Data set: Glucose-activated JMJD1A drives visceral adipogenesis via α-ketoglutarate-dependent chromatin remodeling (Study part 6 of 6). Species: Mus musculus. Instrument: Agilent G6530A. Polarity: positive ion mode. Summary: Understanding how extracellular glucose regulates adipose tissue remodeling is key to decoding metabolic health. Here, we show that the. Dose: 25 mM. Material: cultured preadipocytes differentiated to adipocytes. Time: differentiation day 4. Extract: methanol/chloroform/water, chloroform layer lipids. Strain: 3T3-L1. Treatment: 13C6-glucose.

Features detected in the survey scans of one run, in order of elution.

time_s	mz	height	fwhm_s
531	155.107	3.2e2	7
531	239.153	2.8e2	5
531	765.533	1.2e3	12
531	130.086	3.3e2	12
531	934.633	3.1e2	3
531	237.181	3.0e2	3
531	634.478	2.9e2	4
532	863.556	4.9e2	6
532	894.603	3.5e2	5
532	1625.072	3.5e2	7
532	219.175	3.0e2	56
532	127.111	2.9e2	4
533	393.289	3.9e2	14
533	863.561	5.5e2	9
533	225.133	3.4e2	13
533	168.035	2.8e2	7
534	385.346	3.4e2	5
534	448.286	3.1e2	7
535	651.535	9.5e2	10
536	372.251	3.8e2	9
537	339.345	5.3e2	31
537	800.566	2.8e2	6
538	717.544	1.3e3	5
538	674.476	4.3e2	7
538	686.474	3.4e2	7
538	283.265	3.2e2	13
539	781.547	1.2e3	7
539	677.558	7.4e2	7
539	144.103	3.5e2	9
540	802.560	3.7e2	16
540	297.247	2.9e2	7
540	591.534	7.8e2	7
540	850.557	6.4e2	10
540	498.450	3.8e2	5
540	253.182	3.0e2	15
541	312.325	5.8e2	27
541	913.575	2.7e2	7
542	269.282	4.8e2	9
542	269.216	3.5e2	13
542	109.100	2.8e2	20
